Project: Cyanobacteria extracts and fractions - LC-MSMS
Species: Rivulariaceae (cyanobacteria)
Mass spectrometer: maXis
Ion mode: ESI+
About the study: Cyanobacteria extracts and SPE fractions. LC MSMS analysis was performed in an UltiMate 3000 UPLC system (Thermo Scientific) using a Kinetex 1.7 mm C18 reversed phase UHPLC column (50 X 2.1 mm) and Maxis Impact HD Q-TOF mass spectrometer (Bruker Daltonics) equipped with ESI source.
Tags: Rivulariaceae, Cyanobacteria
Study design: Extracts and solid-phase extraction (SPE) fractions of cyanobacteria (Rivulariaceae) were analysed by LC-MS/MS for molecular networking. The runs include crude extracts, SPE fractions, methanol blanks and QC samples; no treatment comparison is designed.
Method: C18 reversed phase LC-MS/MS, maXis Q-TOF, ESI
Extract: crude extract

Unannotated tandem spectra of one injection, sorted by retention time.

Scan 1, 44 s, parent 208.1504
122.0310 30
165.0913 183
176.0854 33
177.0922 42
178.1010 241
179.1038 29
192.1180 227
193.1246 255
194.1282 56
208.1498 999

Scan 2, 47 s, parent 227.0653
94.0345 97
107.0563 73
123.0501 81
140.0240 289
153.0676 107
159.0225 73
167.0372 999
168.0415 154
185.0492 896
186.0549 96

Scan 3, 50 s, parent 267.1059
123.0515 90
145.9987 147
168.0409 79
209.0591 488
210.0627 110
233.0921 93
234.1649 105
235.0828 76
249.0953 223
267.1049 999

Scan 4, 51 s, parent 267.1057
130.0392 67
130.9726 58
131.0552 61
178.0614 58
193.0613 101
201.0690 62
209.0592 530
245.0382 94
249.0946 228
267.1050 999

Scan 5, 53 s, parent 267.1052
119.0534 48
129.0427 46
130.9740 50
145.9967 67
183.1654 148
193.0609 110
209.0578 311
218.0251 50
249.0936 239
267.1053 999

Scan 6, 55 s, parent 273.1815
79.0187 54
91.0208 47
95.0277 55
105.0387 999
106.0432 87
109.0344 58
151.0969 88
185.0851 79
211.0470 59
273.1819 878

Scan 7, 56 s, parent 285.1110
105.0396 128
172.0753 76
187.1018 261
188.0852 307
199.0690 76
200.0761 83
215.0986 212
243.0971 999
244.1004 95
285.1082 88

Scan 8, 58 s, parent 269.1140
85.0309 36
105.0397 37
120.0269 279
177.0554 84
178.0272 86
195.0673 139
196.0393 71
237.0818 999
238.0831 107
267.1048 49

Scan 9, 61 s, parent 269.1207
79.0204 95
120.0266 312
133.0735 74
177.0523 198
195.0672 209
227.0761 76
237.0812 999
238.0851 97
267.1099 187
269.1245 283

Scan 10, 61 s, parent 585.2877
269.1206 53
275.0599 62
277.0746 105
487.2142 22
515.2119 18
558.0106 21
582.3223 149
582.8243 74
583.3275 27
585.2877 999

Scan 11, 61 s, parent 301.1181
121.0738 172
130.9743 999
148.9871 751
156.0125 292
166.9999 342
191.0020 191
221.0166 157
259.1171 194
293.0423 361
299.1360 268

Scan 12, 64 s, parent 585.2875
263.1059 58
267.1010 63
269.1209 171
275.0545 60
277.0827 80
333.1903 54
558.0099 76
582.3132 105
582.8245 133
585.2858 999

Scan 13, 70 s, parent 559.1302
152.0478 75
168.0418 76
229.0550 60
253.0609 58
259.0384 45
309.1529 50
405.1212 45
464.1371 46
484.1978 46
559.1288 999

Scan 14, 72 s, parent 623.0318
393.9632 175
413.9711 114
415.9652 104
455.9830 171
475.9893 177
477.9848 302
540.0038 823
541.0060 94
558.0148 265
623.0317 999

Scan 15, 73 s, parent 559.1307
123.0521 39
225.0443 43
277.1240 56
300.0526 61
355.0526 41
357.0547 39
361.1440 48
375.0832 43
420.1552 45
559.1284 999

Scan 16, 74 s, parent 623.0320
331.9431 111
393.9628 190
413.9705 121
415.9667 113
455.9836 153
475.9895 196
477.9856 307
540.0043 844
558.0151 300
623.0322 999

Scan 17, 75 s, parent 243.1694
79.0177 56
103.0231 58
105.0388 999
106.0412 51
109.0743 29
139.0959 75
173.0855 171
177.9924 104
196.0043 207
243.1687 557

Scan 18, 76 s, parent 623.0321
393.9628 201
413.9693 125
415.9659 116
455.9830 185
475.9890 190
477.9849 355
540.0045 868
541.0057 95
558.0156 260
623.0320 999

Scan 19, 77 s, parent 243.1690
103.0220 100
105.0388 999
106.0382 48
123.0527 61
133.0386 77
151.0503 78
173.0840 126
177.9922 110
196.0045 110
243.1691 485

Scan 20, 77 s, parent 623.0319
331.9435 116
393.9629 227
413.9693 133
415.9662 111
455.9830 179
475.9893 183
477.9849 311
540.0038 810
558.0142 255
623.0316 999

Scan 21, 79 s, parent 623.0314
331.9428 99
393.9633 189
413.9702 108
415.9673 102
455.9819 151
475.9895 196
477.9856 310
540.0034 800
558.0146 277
623.0316 999

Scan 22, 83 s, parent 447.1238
136.0352 234
137.0234 62
138.0269 27
149.0233 27
154.0613 35
209.0759 25
285.0627 999
286.0638 151
318.1199 27
445.2027 31

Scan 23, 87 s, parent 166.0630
79.0198 105
84.9262 559
94.0323 228
102.9392 257
106.0363 111
122.0318 999
123.0378 448
124.0484 118
150.0299 586
151.0361 226

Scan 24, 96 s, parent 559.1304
219.0851 47
223.0423 63
225.0443 47
299.0479 46
299.0985 94
315.0812 50
329.1619 155
369.0468 52
444.1000 45
559.1285 999

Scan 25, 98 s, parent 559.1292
165.0306 56
201.0329 47
239.1072 67
283.1357 67
301.0506 61
329.1586 99
357.0539 49
448.1962 61
556.2853 59
559.1306 999

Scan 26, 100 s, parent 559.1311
136.0325 46
156.0464 43
170.0611 40
225.0239 47
239.1072 70
287.1020 58
319.1201 56
373.1143 49
411.1374 43
559.1301 999

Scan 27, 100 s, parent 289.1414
166.0631 444
200.0751 445
212.0877 311
214.0910 422
228.0718 681
229.0806 631
229.1153 850
241.0830 599
242.0879 999
257.1122 310

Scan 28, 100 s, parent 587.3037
275.0629 37
277.0779 98
283.1384 25
311.1213 20
345.1008 23
420.8015 23
466.1360 19
487.2002 29
558.0151 63
587.3031 999

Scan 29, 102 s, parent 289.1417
166.0621 691
200.0740 570
213.0483 367
213.0844 363
227.0644 445
228.0724 550
229.0788 479
229.1157 624
241.0842 517
242.0867 999

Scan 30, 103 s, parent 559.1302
183.0155 51
225.0450 65
239.1153 85
261.0440 39
299.0491 45
301.0493 72
351.1812 37
357.0615 47
462.1410 38
559.1307 999

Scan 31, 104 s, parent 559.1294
98.0294 47
219.0375 53
224.0448 52
239.0723 45
239.1111 100
341.0727 47
357.0587 62
359.1677 46
557.2309 45
559.1290 999

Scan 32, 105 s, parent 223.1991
83.0262 206
130.9784 26
145.0775 28
153.1138 993
154.1196 74
158.9463 43
163.0150 34
190.9824 50
208.9928 62
223.1983 999

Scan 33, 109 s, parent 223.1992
83.0250 269
84.9267 66
95.0167 70
105.0412 82
153.1135 944
154.1183 96
183.0108 60
190.9786 65
208.9924 82
223.1991 999

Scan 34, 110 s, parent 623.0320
393.9631 202
413.9696 121
415.9662 111
455.9820 164
475.9883 214
477.9854 330
540.0035 830
541.0042 100
558.0153 281
623.0316 999

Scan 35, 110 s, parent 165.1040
79.0179 77
80.9981 106
84.9259 432
91.0199 126
95.0165 999
96.0182 75
102.9399 161
109.0315 120
141.0000 88
165.1028 87

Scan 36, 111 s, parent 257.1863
79.0188 57
83.0273 29
103.0231 49
105.0389 795
106.0426 56
130.9735 21
153.1132 97
187.1010 137
188.1049 18
257.1856 999

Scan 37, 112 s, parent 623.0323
331.9436 104
393.9635 202
413.9713 127
415.9666 112
455.9825 163
475.9896 184
477.9860 335
540.0043 818
558.0155 273
623.0320 999

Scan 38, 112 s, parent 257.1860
79.0192 30
83.0262 19
103.0231 49
105.0387 832
106.0418 49
153.1147 112
154.1171 19
187.1015 229
188.1056 41
257.1858 999

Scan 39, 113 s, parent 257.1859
79.0202 22
83.0255 52
103.0230 53
105.0394 712
106.0426 74
110.0544 16
153.1136 64
187.1017 159
188.1028 23
257.1858 999

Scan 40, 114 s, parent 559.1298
225.0408 41
322.0776 41
329.0977 40
343.1134 53
360.0542 42
381.1539 43
422.1002 52
510.1907 44
557.2681 44
559.1300 999

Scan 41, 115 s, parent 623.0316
393.9631 170
413.9689 102
415.9654 111
455.9823 169
475.9890 184
477.9850 337
540.0042 773
541.0066 93
558.0144 263
623.0313 999

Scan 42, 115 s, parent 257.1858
79.0187 20
83.0266 58
103.0237 63
105.0393 814
106.0430 60
130.9754 32
153.1122 86
187.1015 275
213.0634 19
257.1859 999

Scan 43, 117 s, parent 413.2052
108.0157 59
147.0472 51
205.0722 51
249.0639 54
329.1308 66
365.1505 82
381.1792 132
395.2005 53
411.2692 65
413.2037 999

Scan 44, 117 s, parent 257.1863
79.0201 54
103.0230 76
105.0388 665
106.0414 56
153.1119 143
187.1012 264
188.1050 45
224.0678 40
255.1443 35
257.1858 999

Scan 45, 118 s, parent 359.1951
105.0369 53
151.0522 53
165.0330 37
168.9918 63
177.0660 999
178.0662 121
207.0785 130
229.0503 52
250.9229 40
359.1940 67

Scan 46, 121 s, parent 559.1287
91.0224 35
204.9578 50
271.0582 47
301.0419 34
355.0670 40
357.0530 33
359.1911 33
402.7617 34
559.1298 999

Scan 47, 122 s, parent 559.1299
188.9049 29
225.0901 31
240.1084 47
267.1118 33
299.0517 36
301.0494 38
358.0594 38
359.1705 30
557.2727 29
559.1296 999

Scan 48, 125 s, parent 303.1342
83.0512 132
130.9738 999
148.9873 630
156.0110 419
167.0008 251
203.0001 178
217.0211 287
227.0036 212
233.0172 149
293.0407 581

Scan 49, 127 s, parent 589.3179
275.0698 39
277.0760 118
347.1405 18
385.1612 18
489.2225 20
558.0160 36
586.0435 23
587.1834 18
587.3248 24
589.3198 999

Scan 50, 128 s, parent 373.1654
160.0139 187
162.0296 257
174.0322 137
177.0514 130
180.0397 111
188.0467 659
189.0489 101
190.0630 999
247.9142 113
373.1649 864

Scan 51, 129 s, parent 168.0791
79.0182 82
82.0306 65
84.9255 393
102.9398 97
124.0586 94
138.0281 999
139.0363 60
150.0308 60
153.0520 156
168.0776 146

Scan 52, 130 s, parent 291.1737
103.0227 50
105.0393 947
106.0412 81
119.0569 40
131.0578 45
137.0192 37
187.1015 92
188.1079 24
200.1102 24
291.1725 999

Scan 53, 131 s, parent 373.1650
160.0141 85
162.0278 153
174.0303 328
176.0455 226
188.0474 580
189.0516 87
190.0628 999
191.0664 79
309.1068 194
373.1651 593

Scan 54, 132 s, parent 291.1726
79.0189 36
103.0225 57
105.0392 960
106.0410 89
117.0406 22
131.0578 21
180.0439 21
187.1027 136
274.2018 76
291.1724 999

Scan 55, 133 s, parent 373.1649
162.0304 266
174.0308 211
176.0454 181
188.0474 526
189.0496 119
190.0635 999
238.0542 114
247.9183 130
355.9408 118
373.1648 506

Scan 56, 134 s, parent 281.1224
91.0225 16
93.0362 21
143.0808 43
185.0951 22
187.0994 20
188.0855 17
243.0980 20
249.0938 664
250.0975 114
281.1225 999

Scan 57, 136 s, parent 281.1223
91.0196 31
105.0382 36
133.0395 33
143.0801 75
143.9692 27
185.0993 28
249.0932 569
250.0980 44
279.0893 39
281.1221 999

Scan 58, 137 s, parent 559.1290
192.0704 43
225.0390 55
257.1073 47
258.1084 41
325.0894 41
354.0846 49
357.0604 49
557.1647 41
557.2399 44
559.1299 999

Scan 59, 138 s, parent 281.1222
107.0545 44
119.0555 28
131.0577 26
143.0787 26
145.0769 27
203.0482 26
225.0255 53
249.0944 360
250.0977 61
281.1229 999

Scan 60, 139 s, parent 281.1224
84.9209 46
107.0536 31
131.0568 30
143.0818 53
145.0804 30
161.0684 30
211.0084 42
249.0947 418
250.0987 41
281.1227 999

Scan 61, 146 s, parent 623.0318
393.9627 170
413.9699 102
415.9661 126
455.9831 156
475.9899 142
477.9848 299
540.0045 814
541.0072 88
558.0152 283
623.0316 999

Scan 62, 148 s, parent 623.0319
393.9639 142
413.9699 97
415.9651 99
455.9829 150
475.9896 171
477.9851 313
540.0036 791
541.0059 92
558.0161 244
623.0317 999

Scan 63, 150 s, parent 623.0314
393.9626 153
413.9698 109
415.9654 110
455.9814 122
475.9895 150
477.9846 279
540.0039 820
541.0059 90
558.0152 234
623.0314 999

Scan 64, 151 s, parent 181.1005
91.0210 519
93.0374 497
95.0535 241
105.0388 476
107.0548 999
121.0722 456
135.0898 878
145.0760 259
163.0881 456
181.0998 303

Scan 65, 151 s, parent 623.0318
393.9630 165
413.9696 113
415.9664 109
455.9821 152
475.9911 161
477.9852 295
540.0038 837
541.0066 96
558.0151 239
623.0314 999

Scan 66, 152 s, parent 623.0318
331.9433 96
393.9630 159
413.9696 96
415.9659 121
455.9829 156
475.9887 164
477.9850 291
540.0042 770
558.0160 239
623.0320 999

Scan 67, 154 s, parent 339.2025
91.0209 158
105.0372 80
107.0545 76
111.0498 78
131.0565 80
134.0689 67
135.0533 79
151.0532 69
157.0743 85
339.2024 999

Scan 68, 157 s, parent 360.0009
109.0334 879
135.0514 563
137.0686 683
165.1029 721
187.0084 696
223.0807 607
225.0767 537
271.1126 765
284.1219 999
357.2003 658

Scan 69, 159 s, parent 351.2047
119.0541 77
143.0603 86
149.0722 81
179.0435 73
189.0901 77
215.0277 75
287.0893 314
319.1156 113
349.1886 193
351.2037 999

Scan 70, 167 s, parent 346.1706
93.0376 168
131.0560 137
135.0524 153
136.0316 118
230.1075 108
240.1209 116
282.1724 833
283.1733 157
331.1466 115
346.1722 999

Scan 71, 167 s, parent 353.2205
123.0159 67
123.0520 85
155.0418 69
189.0242 84
209.0256 73
287.0825 90
293.1255 91
351.1364 92
351.1693 132
353.2192 999

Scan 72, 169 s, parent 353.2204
91.0220 64
105.0407 109
140.0438 88
151.0502 61
159.0931 63
203.0862 67
309.1157 64
351.1691 138
351.2024 82
353.2191 999

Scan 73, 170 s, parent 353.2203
105.0378 62
131.0609 37
137.0333 34
149.0705 34
255.1048 72
275.1116 51
333.1554 37
334.1642 45
351.1674 93
353.2199 999

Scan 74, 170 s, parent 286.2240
82.0310 102
112.0455 266
199.1745 102
200.1806 246
212.1830 96
240.1792 999
241.1818 125
271.1997 410
272.2036 75
286.2231 582

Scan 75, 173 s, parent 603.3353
277.0718 46
290.1313 56
309.0435 35
349.1553 38
353.2242 39
418.1359 35
569.2820 39
601.2385 40
601.3182 114
603.3331 999

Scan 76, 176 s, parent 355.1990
107.0215 91
195.0789 656
202.0652 110
203.0702 141
263.1086 107
289.1606 107
295.1393 999
296.1418 87
307.1775 274
353.2184 84

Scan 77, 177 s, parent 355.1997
105.0389 142
137.0670 70
168.9917 74
195.0786 360
247.0691 77
295.1385 999
296.1418 150
307.1685 134
323.1679 89
353.1562 83

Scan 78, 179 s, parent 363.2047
81.0330 79
95.0169 78
105.0364 87
119.0525 88
143.0590 71
180.0797 85
225.0372 95
243.0833 140
361.1505 91
363.2055 999

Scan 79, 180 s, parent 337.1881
79.0205 103
105.0384 180
117.0410 115
129.0426 125
131.0571 143
137.0308 107
147.0919 111
155.0611 101
187.0892 113
337.1893 999

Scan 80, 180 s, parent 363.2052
93.0381 53
107.0540 80
117.0409 53
161.0705 68
180.0783 77
243.0797 77
269.0963 47
277.0981 64
361.1805 66
363.2037 999

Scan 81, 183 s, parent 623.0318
393.9628 169
413.9723 112
415.9666 100
455.9825 143
475.9890 161
477.9850 296
540.0038 829
541.0076 90
558.0143 271
623.0322 999

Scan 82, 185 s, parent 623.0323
393.9630 200
413.9708 141
415.9664 116
455.9818 161
475.9901 184
477.9852 320
540.0040 856
541.0072 96
558.0150 278
623.0323 999

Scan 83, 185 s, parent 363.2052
96.9923 54
105.0384 148
131.0569 123
133.0730 118
211.0691 55
216.0807 59
269.0751 85
345.1925 60
361.1952 83
363.2066 999

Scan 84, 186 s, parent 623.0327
393.9633 195
413.9696 112
415.9651 99
455.9835 177
475.9890 186
477.9851 300
540.0037 811
541.0078 95
558.0148 249
623.0325 999

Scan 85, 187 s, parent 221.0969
105.0372 88
143.0622 61
150.9994 80
190.9803 736
191.9788 67
196.9547 85
207.0132 721
208.0164 95
208.9928 999
209.9944 100

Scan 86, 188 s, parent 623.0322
393.9626 204
413.9708 107
415.9657 120
455.9826 150
475.9892 194
477.9853 326
540.0034 876
541.0071 103
558.0146 277
623.0311 999

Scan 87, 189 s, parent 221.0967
115.0264 151
131.0550 94
149.0310 148
158.9465 97
169.0109 106
190.9792 901
198.9719 94
207.0127 672
208.0141 110
208.9926 999

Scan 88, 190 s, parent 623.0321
393.9637 181
413.9705 128
415.9666 109
455.9827 156
475.9899 192
477.9851 293
540.0041 837
541.0052 87
558.0153 266
623.0316 999

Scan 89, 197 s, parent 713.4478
369.1798 8
499.3226 78
500.3263 25
513.3359 95
514.3401 34
711.4407 5
713.4462 999

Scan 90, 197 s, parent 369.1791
137.0667 97
155.0424 176
211.0457 89
237.0918 448
255.0937 115
266.9854 105
269.1209 814
284.9966 92
367.1947 122
369.1788 999

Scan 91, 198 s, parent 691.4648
107.0549 184
123.0521 259
147.0917 205
155.0826 255
161.1088 199
183.1164 547
193.0657 171
223.1514 999
251.1122 199
263.1855 300

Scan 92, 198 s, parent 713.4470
337.1584 18
413.2140 8
499.3213 30
500.3262 7
513.3373 182
514.3417 49
515.3414 8
651.4488 9
693.3915 6
713.4468 999

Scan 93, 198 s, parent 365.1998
165.0613 486
166.0516 424
169.0656 435
174.0684 540
178.0718 999
187.0784 425
194.0857 429
207.0954 468
227.1134 473
253.1306 569

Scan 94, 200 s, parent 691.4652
95.0532 176
107.0550 203
123.0519 225
155.0811 238
161.1078 234
183.1157 457
193.0642 193
223.1510 999
251.1132 194
263.1856 207

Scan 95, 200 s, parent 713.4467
359.1736 16
361.1874 16
367.1621 12
377.1816 13
499.3099 12
513.3357 185
514.3390 58
711.1724 11
711.4385 14
713.4473 999

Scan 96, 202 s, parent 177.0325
65.0046 47
91.0207 105
93.0012 80
95.0223 31
111.0143 36
121.0014 407
121.0357 46
127.9939 28
148.9982 999
150.0028 98

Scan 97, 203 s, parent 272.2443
69.0328 457
83.0512 474
93.0367 476
95.0533 614
97.0690 560
107.0548 696
121.0726 999
135.0895 728
149.1077 600
163.1242 392

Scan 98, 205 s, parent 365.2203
105.0415 100
109.0700 67
151.0495 71
159.0933 66
173.0752 83
243.0730 90
271.0965 63
347.2095 87
363.2048 62
365.2202 999

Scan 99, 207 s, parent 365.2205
121.0366 60
183.0104 55
215.0966 56
265.1290 54
269.0926 75
325.0489 55
341.1585 72
363.1296 59
363.2044 103
365.2200 999

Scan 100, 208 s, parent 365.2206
131.0582 95
251.0781 87
255.0741 98
269.0910 170
285.0887 154
287.1024 113
323.1448 146
341.1539 106
363.2065 111
365.2209 999
